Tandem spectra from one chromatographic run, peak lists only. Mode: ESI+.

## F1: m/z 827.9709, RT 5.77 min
760.577 1.000; 184.073 0.212; 809.593 0.060; 185.077 0.037; 802.548 0.034
760.495 0.029; 754.534 0.029; 768.468 0.026; 801.550 0.024; 619.476 0.023
759.571 0.023; 806.579 0.021

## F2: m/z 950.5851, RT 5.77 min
756.557 1.000; 950.585 0.337; 827.601 0.115; 184.073 0.104; 760.575 0.035

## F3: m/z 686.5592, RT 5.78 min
627.534 1.000; 668.550 0.123; 686.564 0.116; 651.536 0.107; 341.306 0.098
250.252 0.073; 506.495 0.057; 184.072 0.027

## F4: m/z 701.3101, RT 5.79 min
627.538 1.000; 668.546 0.208; 250.255 0.191; 686.570 0.184; 651.537 0.130
506.497 0.106; 184.073 0.085; 341.306 0.049; 488.484 0.037; 524.500 0.023
238.255 0.020

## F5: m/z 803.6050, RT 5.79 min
803.608 1.000; 792.559 0.386; 184.074 0.359; 627.539 0.058; 744.470 0.027
620.475 0.027; 668.553 0.014; 785.598 0.012; 792.199 0.011; 686.563 0.010
745.557 0.009; 701.567 0.009

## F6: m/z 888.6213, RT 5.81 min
628.540 1.000; 830.574 0.357; 627.536 0.178; 852.557 0.109; 341.306 0.067
342.310 0.051; 184.073 0.036; 669.489 0.022

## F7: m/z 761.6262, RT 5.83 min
756.557 1.000; 184.074 0.720; 703.573 0.137

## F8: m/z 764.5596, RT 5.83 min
756.555 1.000; 764.559 0.613; 184.073 0.460; 703.578 0.324; 761.592 0.154
623.503 0.040; 754.173 0.032; 706.536 0.031

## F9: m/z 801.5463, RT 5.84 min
768.556 1.000; 184.073 0.325; 801.555 0.110

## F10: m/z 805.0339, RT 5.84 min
768.557 1.000; 184.073 0.518; 801.554 0.277; 745.476 0.086; 621.486 0.069
185.076 0.033

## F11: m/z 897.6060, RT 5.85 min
627.536 1.000; 341.306 0.188; 703.577 0.129; 887.571 0.070; 184.073 0.040
897.602 0.032

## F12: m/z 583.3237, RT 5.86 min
583.328 1.000; 341.307 0.798; 155.011 0.738; 565.320 0.551; 195.036 0.474
371.057 0.373; 421.277 0.354; 389.070 0.309; 317.060 0.167; 249.252 0.074
429.318 0.065; 429.344 0.065; 155.032 0.059; 57.073 0.053; 81.074 0.028
267.268 0.026

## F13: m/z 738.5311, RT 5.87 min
738.541 1.000; 184.072 0.305; 597.492 0.202; 341.309 0.133; 583.328 0.112
195.037 0.063; 371.057 0.059; 155.010 0.058; 565.314 0.056; 389.077 0.036
421.275 0.032; 317.065 0.026; 389.059 0.018; 311.261 0.016; 361.276 0.012
421.306 0.011; 597.533 0.009; 243.026 0.007; 429.328 0.007

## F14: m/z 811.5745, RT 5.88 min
647.505 1.000; 788.526 0.519; 617.181 0.234; 361.274 0.133; 184.074 0.123
788.623 0.083; 616.180 0.031

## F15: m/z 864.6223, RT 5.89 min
806.572 1.000; 828.555 0.229; 864.626 0.191; 184.074 0.113; 645.484 0.065
769.479 0.053; 604.539 0.038

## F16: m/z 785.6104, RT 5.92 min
744.557 1.000; 184.074 0.864; 185.077 0.237; 186.078 0.165; 783.096 0.036

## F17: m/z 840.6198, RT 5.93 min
782.572 1.000; 840.620 0.223; 818.573 0.139; 184.074 0.127

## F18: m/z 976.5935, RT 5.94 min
782.573 1.000; 909.551 0.721; 976.606 0.296; 184.074 0.100; 649.519 0.067
283.021 0.045; 627.539 0.028

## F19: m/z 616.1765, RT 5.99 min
616.179 1.000; 369.353 0.158; 557.164 0.115; 498.150 0.014; 614.233 0.009
161.133 0.008; 215.181 0.006; 147.117 0.006

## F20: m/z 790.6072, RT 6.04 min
780.556 1.000; 184.073 0.295; 732.552 0.280; 766.575 0.192; 790.599 0.104
754.539 0.081; 705.593 0.052

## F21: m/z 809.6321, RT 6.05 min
184.074 1.000; 185.076 0.414; 186.078 0.270; 780.560 0.156; 807.022 0.107
732.560 0.079; 187.081 0.035; 766.582 0.028; 790.585 0.024

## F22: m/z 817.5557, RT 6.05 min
809.584 1.000; 184.074 0.400; 185.077 0.134; 806.573 0.109; 186.079 0.081
808.586 0.031; 645.487 0.021

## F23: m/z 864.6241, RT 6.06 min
806.571 1.000; 864.625 0.150; 184.074 0.120; 809.581 0.037; 817.593 0.026

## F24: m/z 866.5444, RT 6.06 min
806.573 1.000; 808.579 0.723; 184.073 0.213; 807.574 0.104; 864.626 0.079
185.077 0.023; 828.557 0.022

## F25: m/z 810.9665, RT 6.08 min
681.474 1.000; 184.074 0.925; 185.076 0.348; 186.078 0.281; 698.499 0.265
808.020 0.073; 187.081 0.051; 547.401 0.044

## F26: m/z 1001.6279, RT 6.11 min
807.574 1.000; 806.571 0.306; 184.073 0.094

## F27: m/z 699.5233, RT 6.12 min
682.561 1.000; 682.478 0.588; 264.270 0.415; 502.501 0.089; 119.085 0.070
504.514 0.047; 520.507 0.041; 252.269 0.035; 282.282 0.034; 548.403 0.031
681.469 0.020

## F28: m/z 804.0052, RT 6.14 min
184.073 1.000; 782.573 0.211; 745.487 0.044; 621.489 0.037; 496.340 0.036
478.335 0.027; 526.329 0.026; 124.999 0.025; 166.063 0.022

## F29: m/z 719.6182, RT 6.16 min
184.073 1.000; 185.076 0.307; 186.077 0.121; 717.311 0.034; 701.591 0.021

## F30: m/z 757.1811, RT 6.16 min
719.597 1.000; 184.073 0.417; 185.076 0.120; 186.080 0.054

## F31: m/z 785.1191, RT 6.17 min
184.073 1.000; 185.076 0.227; 186.078 0.102; 758.569 0.040; 782.094 0.031

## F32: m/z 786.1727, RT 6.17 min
784.578 1.000; 184.073 0.813; 185.076 0.292; 186.078 0.208; 187.080 0.030

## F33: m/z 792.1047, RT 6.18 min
785.577 1.000; 786.578 0.704; 184.073 0.166; 784.572 0.120; 185.076 0.061
186.077 0.050; 783.571 0.049; 782.570 0.028

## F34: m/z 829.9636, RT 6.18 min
785.581 1.000; 786.582 0.688; 792.596 0.188; 784.580 0.171; 184.073 0.139
783.569 0.083; 782.571 0.072; 783.596 0.057; 645.482 0.020

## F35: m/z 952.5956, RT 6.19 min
758.570 1.000; 832.587 0.892; 184.073 0.502; 952.598 0.238

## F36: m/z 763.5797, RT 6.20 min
763.588 1.000; 575.505 0.311; 184.074 0.181; 186.078 0.116; 716.527 0.080
185.076 0.073; 187.081 0.031; 188.084 0.012; 761.150 0.010

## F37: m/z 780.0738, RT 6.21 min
763.583 1.000; 575.505 0.136; 184.074 0.128; 721.488 0.075; 762.582 0.071
597.492 0.062; 186.079 0.049; 185.077 0.040; 716.528 0.039; 759.569 0.027
759.588 0.024; 758.580 0.021

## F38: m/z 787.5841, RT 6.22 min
784.579 1.000; 184.074 0.685; 787.590 0.477; 185.077 0.223; 186.078 0.099
783.566 0.023

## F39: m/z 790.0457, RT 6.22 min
787.591 1.000; 784.576 0.656; 184.074 0.127; 649.520 0.084; 478.332 0.067
185.077 0.049; 786.584 0.048; 186.078 0.043; 526.331 0.041; 502.324 0.030
646.483 0.020

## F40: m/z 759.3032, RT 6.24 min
184.073 1.000; 185.076 0.313; 757.175 0.121; 125.000 0.039; 86.098 0.038
496.340 0.029; 497.343 0.029; 720.558 0.028

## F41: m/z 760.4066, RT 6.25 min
184.074 1.000; 185.076 0.341; 186.078 0.126; 758.172 0.069

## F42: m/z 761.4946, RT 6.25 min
184.074 1.000; 185.077 0.362; 186.078 0.224; 759.172 0.052; 187.081 0.027
759.574 0.020

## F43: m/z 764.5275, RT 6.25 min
764.532 1.000; 579.536 0.947; 623.505 0.828; 762.584 0.309; 761.583 0.124
184.074 0.032

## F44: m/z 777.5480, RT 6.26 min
579.535 1.000; 623.504 0.942; 764.526 0.643; 762.583 0.063; 761.580 0.023
502.331 0.020

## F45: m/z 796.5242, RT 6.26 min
623.503 1.000; 579.535 0.972; 184.073 0.792; 764.528 0.647; 737.453 0.132
502.335 0.092; 478.329 0.078; 777.570 0.075; 762.570 0.046; 198.088 0.040
761.580 0.036; 575.495 0.034; 340.300 0.021; 782.577 0.020

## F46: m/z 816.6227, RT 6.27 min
184.074 1.000; 758.571 0.978; 808.585 0.365; 816.622 0.185; 522.356 0.038
504.344 0.030; 526.330 0.025

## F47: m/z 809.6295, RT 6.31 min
184.073 1.000; 185.076 0.327; 807.029 0.178; 523.359 0.040; 184.859 0.033
125.001 0.032; 86.098 0.032; 522.356 0.031; 184.968 0.027

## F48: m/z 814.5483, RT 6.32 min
184.074 1.000; 809.589 0.786; 185.077 0.232; 523.360 0.028; 522.361 0.025
673.517 0.023; 629.545 0.023; 631.527 0.022

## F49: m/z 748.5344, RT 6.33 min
599.503 1.000; 740.522 0.280; 313.275 0.149; 184.074 0.117; 185.076 0.033
361.276 0.025

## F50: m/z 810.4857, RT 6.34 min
184.074 1.000; 185.077 0.244; 782.570 0.192; 186.078 0.089; 808.027 0.075
616.177 0.032

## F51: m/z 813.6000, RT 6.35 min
810.594 1.000; 184.074 0.462; 813.602 0.398; 185.077 0.139; 186.078 0.066
616.180 0.031; 809.588 0.030; 628.538 0.025

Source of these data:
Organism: Mus musculus
Time: 10.1 months of age
Method: QTOF positive mode
Treatment: Mediterranean diet (maternal)
Material: plasma
Title: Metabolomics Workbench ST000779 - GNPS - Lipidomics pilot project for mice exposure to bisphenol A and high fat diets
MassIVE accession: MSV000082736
